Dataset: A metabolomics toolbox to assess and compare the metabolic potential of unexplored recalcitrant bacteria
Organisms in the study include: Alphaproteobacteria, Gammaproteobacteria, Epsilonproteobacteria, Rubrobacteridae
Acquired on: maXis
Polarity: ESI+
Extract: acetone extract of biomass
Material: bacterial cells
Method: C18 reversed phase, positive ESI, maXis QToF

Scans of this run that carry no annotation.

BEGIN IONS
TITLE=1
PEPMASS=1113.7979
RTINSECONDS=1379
1113.7977 100
1111.7831 44
832.5455 2
831.5441 3
829.5259 2
816.5510 2
815.5481 5
END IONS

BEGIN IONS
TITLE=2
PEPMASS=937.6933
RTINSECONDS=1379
937.6938 100
935.6792 44
END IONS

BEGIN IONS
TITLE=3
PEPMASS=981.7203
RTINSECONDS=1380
981.7194 100
979.7046 53
END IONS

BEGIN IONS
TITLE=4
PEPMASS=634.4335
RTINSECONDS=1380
634.4341 100
632.9213 4
632.4196 5
307.2643 1
END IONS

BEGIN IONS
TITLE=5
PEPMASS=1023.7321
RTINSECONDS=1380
1023.7310 100
1021.7076 14
815.5107 1
799.5172 2
743.4930 2
727.4974 3
310.2830 2
309.2800 6
308.2672 2
307.2641 4
END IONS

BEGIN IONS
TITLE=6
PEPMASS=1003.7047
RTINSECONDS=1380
1003.7054 100
1001.7341 6
1000.7344 6
664.4548 1
END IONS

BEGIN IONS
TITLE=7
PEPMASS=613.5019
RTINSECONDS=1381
613.5013 100
611.9148 21
611.4141 23
610.9094 1
309.2796 2
END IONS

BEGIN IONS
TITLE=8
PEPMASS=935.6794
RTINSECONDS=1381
935.6788 100
933.6619 9
664.4568 2
310.2823 2
309.2798 3
307.2640 3
END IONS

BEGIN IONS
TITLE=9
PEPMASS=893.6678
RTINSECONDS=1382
893.6663 100
891.6517 48
END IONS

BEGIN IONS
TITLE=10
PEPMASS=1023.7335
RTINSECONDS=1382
1023.7303 100
1021.7082 7
799.5176 1
743.4880 2
728.4955 1
727.4962 3
310.2810 2
309.2791 6
308.2668 1
307.2635 4
END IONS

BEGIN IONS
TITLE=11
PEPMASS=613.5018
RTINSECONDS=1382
613.5018 100
611.9149 10
611.4131 9
309.2782 1
133.0859 1
END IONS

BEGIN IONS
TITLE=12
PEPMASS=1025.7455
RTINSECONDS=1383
1025.7458 100
1023.7311 42
743.4924 1
727.4947 1
END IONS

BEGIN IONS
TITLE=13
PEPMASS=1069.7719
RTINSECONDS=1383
1069.7726 100
1067.7582 42
843.5449 1
787.5187 2
785.5020 1
772.5276 1
771.5212 3
END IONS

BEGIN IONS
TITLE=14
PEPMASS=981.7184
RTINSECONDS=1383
981.7208 100
979.7054 44
END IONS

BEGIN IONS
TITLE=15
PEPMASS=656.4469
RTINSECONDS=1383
656.4466 100
654.9343 2
654.4329 3
309.2794 1
307.2643 1
END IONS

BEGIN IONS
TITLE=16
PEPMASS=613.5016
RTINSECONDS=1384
613.5020 100
611.9150 6
611.4133 6
309.2800 1
END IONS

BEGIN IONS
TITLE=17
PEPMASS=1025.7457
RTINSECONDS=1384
1025.7458 100
1023.7308 37
799.5187 1
743.4906 1
728.4998 1
727.4969 2
END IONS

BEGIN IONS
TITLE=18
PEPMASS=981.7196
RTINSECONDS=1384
981.7204 100
979.7059 38
683.4714 1
END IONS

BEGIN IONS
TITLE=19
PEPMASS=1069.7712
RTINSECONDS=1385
1069.7729 100
1067.7581 39
843.5433 1
788.5197 1
787.5166 2
785.5029 1
772.5261 2
771.5234 3
489.2665 1
END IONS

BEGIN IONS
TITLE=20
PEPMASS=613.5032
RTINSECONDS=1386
613.5013 100
611.9151 7
611.4133 8
309.2787 1
END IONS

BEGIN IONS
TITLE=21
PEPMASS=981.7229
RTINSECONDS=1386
981.7208 100
979.7060 41
683.4694 1
END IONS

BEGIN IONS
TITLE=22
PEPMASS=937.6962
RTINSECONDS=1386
937.6954 100
935.6805 40
END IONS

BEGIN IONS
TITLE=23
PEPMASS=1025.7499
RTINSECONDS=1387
1025.7461 100
1023.7319 48
743.4922 1
727.4982 2
END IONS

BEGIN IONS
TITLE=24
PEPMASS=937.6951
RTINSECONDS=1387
937.6969 100
935.6820 45
END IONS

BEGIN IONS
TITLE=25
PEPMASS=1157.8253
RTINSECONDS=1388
1157.8268 100
1155.8116 37
931.5990 1
876.5716 2
875.5722 4
874.5601 1
873.5583 1
861.5854 1
860.5790 3
859.5753 5
END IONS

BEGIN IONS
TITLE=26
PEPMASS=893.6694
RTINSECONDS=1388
893.6701 100
891.6550 37
END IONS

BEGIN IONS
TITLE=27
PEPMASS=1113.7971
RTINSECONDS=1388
1113.8000 100
1111.7858 47
887.5701 1
832.5516 2
831.5465 3
829.5295 1
816.5535 2
815.5516 5
END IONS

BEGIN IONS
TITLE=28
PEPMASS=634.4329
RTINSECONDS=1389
634.4349 100
632.9240 1
632.4877 3
632.4233 1
309.2794 1
307.2651 1
END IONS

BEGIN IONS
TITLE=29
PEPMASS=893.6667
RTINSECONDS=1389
893.6696 100
891.6559 50
END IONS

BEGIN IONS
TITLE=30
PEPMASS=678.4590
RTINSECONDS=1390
678.4611 100
676.9487 2
676.4968 2
676.4466 3
310.2831 1
309.2805 2
307.2638 1
END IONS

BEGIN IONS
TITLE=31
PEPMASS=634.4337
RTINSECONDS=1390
634.4340 100
632.9188 1
632.4865 2
632.4183 1
309.2795 1
307.2645 1
END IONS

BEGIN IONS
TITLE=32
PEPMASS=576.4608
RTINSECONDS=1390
576.4601 100
574.9072 5
574.4052 7
334.2357 3
END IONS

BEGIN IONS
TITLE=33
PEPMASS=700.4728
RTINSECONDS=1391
700.4731 100
698.9628 2
698.4620 3
634.9362 1
634.4348 2
633.9290 1
563.4830 1
562.4830 2
309.2787 2
307.2646 1
END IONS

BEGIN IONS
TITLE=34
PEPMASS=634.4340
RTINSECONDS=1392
634.4332 100
632.9197 1
632.4835 1
632.4183 1
348.2519 1
310.2819 1
309.2797 3
307.2643 1
END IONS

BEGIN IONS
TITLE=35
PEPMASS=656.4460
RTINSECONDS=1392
656.4463 100
654.9341 1
654.5001 1
654.4321 1
370.2328 3
310.2811 1
309.2799 2
307.2638 2
120.0032 1
END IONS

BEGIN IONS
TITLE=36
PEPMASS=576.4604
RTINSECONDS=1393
576.4590 100
574.9047 10
574.4034 10
334.2346 3
END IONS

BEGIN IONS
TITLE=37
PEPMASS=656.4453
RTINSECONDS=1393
656.4454 100
654.9304 1
654.4313 1
371.2365 1
370.2325 4
310.2825 1
309.2789 2
308.2670 1
307.2638 2
120.0033 1
END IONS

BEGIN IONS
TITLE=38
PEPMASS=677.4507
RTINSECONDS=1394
677.4517 100
675.9351 1
675.4908 2
675.4433 1
323.2569 1
309.2783 5
307.2631 3
95.0862 1
END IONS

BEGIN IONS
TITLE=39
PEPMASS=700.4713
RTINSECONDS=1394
700.4718 100
698.9600 2
698.4573 3
562.4798 2
309.2787 2
307.2635 2
END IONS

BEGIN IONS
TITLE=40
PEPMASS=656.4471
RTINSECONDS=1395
656.4459 100
654.9310 1
654.4313 1
371.2361 1
370.2332 3
310.2828 1
309.2797 2
307.2636 1
120.0031 1
END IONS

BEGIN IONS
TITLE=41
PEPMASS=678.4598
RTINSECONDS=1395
678.4578 100
676.9412 1
676.4412 1
310.2814 1
309.2788 2
307.2625 2
END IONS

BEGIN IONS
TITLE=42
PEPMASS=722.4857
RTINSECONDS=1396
722.4846 100
720.9737 2
720.4708 3
657.4855 4
656.4833 13
656.4454 2
371.2341 1
370.2327 7
309.2791 2
307.2628 2
END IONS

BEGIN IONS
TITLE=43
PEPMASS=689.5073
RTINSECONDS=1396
689.5061 100
687.9654 6
687.4647 8
686.9581 4
657.4505 3
656.9475 6
656.4457 11
655.9398 3
655.4379 6
435.2827 3
END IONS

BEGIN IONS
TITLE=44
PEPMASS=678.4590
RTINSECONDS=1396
678.4591 100
676.9475 1
676.4438 1
310.2834 1
309.2791 3
307.2640 2
81.0696 1
END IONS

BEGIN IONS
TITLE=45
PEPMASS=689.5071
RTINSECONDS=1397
689.5073 100
687.9645 4
687.4645 6
686.9594 2
656.9506 3
656.4466 5
655.9408 2
655.4377 2
602.4738 2
435.2816 2
END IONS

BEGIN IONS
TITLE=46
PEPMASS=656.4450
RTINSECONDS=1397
656.4464 100
654.9359 1
654.4318 1
370.2336 2
310.2824 1
309.2786 4
307.2638 2
120.0027 1
END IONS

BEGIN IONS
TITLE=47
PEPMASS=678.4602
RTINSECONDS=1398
678.4597 100
676.9461 1
676.4461 1
310.2833 1
309.2795 3
308.2669 1
307.2643 2
END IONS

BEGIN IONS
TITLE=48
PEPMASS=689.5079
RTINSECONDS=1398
689.5070 100
687.9667 5
687.5387 1
687.4636 6
686.9567 2
671.4963 1
656.9489 1
656.4464 2
602.4742 2
435.2826 3
END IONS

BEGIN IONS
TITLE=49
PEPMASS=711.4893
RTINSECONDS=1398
711.4868 100
709.9779 11
709.4769 17
682.4817 7
681.4783 22
678.9616 19
678.4598 26
677.9513 7
677.4501 10
120.0032 7
END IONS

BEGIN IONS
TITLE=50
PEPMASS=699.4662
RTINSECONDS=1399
699.4653 100
697.5213 9
697.4542 1
323.2583 2
310.2820 2
309.2785 7
307.2623 3
END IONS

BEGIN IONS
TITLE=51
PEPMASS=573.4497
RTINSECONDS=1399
573.4486 100
573.3978 3
END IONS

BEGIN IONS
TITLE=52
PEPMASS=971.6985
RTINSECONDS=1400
971.6994 100
771.5222 1
689.4440 1
END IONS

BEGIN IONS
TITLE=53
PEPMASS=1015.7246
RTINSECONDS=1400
1015.7259 100
815.5479 1
805.4936 1
734.4756 1
733.4692 1
END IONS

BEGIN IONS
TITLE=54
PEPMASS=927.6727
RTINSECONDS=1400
927.6741 100
645.4194 1
END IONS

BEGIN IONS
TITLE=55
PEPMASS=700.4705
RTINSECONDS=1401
700.4720 100
698.9601 1
698.5240 1
698.4572 1
310.2822 1
309.2791 3
308.2670 1
307.2626 2
END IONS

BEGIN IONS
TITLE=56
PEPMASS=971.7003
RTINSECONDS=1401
971.6995 100
771.5211 1
761.4656 1
689.4421 1
END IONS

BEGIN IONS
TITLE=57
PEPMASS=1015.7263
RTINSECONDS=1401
1015.7271 100
816.5533 1
815.5475 1
805.4908 1
734.4716 1
733.4690 2
END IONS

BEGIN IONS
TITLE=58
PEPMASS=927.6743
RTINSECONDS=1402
927.6740 100
645.4177 1
END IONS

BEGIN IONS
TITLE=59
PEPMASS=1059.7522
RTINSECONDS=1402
1059.7518 100
863.5313 1
860.5783 1
859.5757 2
850.5185 1
849.5192 1
778.4985 1
777.4976 3
577.3194 1
227.2003 1
END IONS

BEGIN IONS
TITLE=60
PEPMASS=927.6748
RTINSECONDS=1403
927.6752 100
645.4197 1
END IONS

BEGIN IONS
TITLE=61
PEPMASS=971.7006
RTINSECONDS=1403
971.7016 100
771.5228 1
689.4440 1
END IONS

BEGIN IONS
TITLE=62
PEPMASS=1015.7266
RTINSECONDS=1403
1015.7272 100
816.5511 1
815.5491 1
805.4936 1
734.4736 1
733.4694 1
227.2015 1
END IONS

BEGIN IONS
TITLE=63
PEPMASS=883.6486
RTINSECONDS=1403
883.6490 100
END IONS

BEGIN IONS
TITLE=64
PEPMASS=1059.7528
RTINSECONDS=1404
1059.7537 100
863.5314 1
860.5774 1
859.5747 2
849.5195 1
778.5009 1
777.4973 3
END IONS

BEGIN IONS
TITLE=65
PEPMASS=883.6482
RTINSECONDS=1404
883.6498 100
601.3915 1
END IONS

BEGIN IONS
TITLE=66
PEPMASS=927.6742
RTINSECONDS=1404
927.6757 100
645.4195 1
END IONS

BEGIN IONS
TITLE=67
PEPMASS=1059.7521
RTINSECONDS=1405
1059.7539 100
863.5352 1
860.5812 1
859.5740 2
849.5209 1
778.5004 2
777.4984 3
227.2009 1
END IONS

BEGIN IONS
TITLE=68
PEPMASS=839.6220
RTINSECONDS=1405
839.6234 100
END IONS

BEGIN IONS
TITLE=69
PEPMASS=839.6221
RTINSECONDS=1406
839.6229 100
END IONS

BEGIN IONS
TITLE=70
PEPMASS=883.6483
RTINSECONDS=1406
883.6494 100
END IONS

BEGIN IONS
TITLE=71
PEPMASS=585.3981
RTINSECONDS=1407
585.3976 100
309.2780 1
227.2006 1
END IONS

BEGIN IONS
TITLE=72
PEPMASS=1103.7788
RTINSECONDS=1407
1103.7786 100
905.6103 1
904.6058 2
903.6012 3
894.5489 1
893.5433 1
822.5242 1
821.5230 4
621.3474 1
END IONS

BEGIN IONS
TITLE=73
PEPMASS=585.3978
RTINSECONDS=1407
585.3981 100
309.2807 1
227.2014 1
END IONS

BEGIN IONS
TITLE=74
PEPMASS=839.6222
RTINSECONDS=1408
839.6224 100
END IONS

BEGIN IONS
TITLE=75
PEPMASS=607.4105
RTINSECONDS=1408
607.4111 100
605.4233 2
309.2800 1
227.2013 2
END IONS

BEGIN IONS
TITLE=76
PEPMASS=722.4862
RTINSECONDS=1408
722.4874 100
720.4839 1
310.2819 1
309.2795 3
308.2672 1
307.2644 2
END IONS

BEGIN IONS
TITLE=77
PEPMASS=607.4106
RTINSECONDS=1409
607.4106 100
605.4227 2
309.2793 1
227.2013 2
END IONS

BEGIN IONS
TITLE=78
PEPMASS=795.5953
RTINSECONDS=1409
795.5956 100
795.5343 1
END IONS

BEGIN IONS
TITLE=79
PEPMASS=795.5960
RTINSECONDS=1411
795.5953 100
END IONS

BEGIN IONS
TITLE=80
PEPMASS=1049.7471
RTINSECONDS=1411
1049.7472 100
769.5070 2
END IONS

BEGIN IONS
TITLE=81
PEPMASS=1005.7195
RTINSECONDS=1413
1005.7203 100
END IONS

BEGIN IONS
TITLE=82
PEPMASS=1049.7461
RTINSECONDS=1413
1049.7466 100
841.5284 1
769.5090 3
END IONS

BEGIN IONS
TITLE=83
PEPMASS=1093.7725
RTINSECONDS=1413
1093.7719 100
814.5338 2
813.5324 6
END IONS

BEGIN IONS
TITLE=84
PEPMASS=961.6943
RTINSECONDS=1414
961.6921 100
END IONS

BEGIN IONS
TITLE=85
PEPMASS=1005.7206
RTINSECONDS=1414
1005.7188 100
END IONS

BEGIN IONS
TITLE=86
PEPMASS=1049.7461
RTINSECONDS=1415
1049.7446 100
769.5050 3
END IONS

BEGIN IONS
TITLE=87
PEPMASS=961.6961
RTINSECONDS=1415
961.6953 100
END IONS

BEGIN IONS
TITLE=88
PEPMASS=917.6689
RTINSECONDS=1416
917.6686 100
END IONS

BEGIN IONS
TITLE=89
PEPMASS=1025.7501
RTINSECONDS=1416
1025.7466 100
1023.7318 12
END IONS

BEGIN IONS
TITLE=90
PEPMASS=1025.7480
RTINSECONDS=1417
1025.7480 100
1023.7308 11
743.4902 1
727.4935 1
END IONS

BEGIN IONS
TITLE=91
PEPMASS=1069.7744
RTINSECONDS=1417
1069.7737 100
1067.7601 10
788.5228 1
787.5167 2
772.5251 1
771.5272 2
END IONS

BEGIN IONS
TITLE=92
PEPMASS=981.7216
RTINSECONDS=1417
981.7210 100
979.7061 13
309.2797 1
73.0467 1
END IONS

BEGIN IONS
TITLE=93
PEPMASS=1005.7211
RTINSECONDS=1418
1005.7213 100
309.2799 1
END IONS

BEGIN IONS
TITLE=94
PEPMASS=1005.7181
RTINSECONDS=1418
1005.7202 100
END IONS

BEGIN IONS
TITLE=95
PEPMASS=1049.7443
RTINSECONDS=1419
1049.7455 100
839.5123 1
772.5276 1
771.5200 1
769.5008 1
767.4894 1
END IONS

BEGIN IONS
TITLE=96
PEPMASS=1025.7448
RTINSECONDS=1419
1025.7455 100
1023.7295 11
815.5104 1
743.4893 1
728.5014 1
727.4951 1
309.2790 1
305.2488 1
END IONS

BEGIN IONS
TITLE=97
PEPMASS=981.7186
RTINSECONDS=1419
981.7192 100
979.7026 13
309.2796 1
281.0512 1
73.0465 1
END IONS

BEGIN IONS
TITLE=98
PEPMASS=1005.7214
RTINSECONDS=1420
1005.7195 100
727.4962 1
723.4621 1
309.2793 1
END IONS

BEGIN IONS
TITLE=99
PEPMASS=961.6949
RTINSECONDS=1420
961.6927 100
END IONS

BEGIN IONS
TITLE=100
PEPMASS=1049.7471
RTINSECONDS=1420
1049.7446 100
772.5256 1
771.5191 1
768.4949 1
767.4914 1
309.2776 1
END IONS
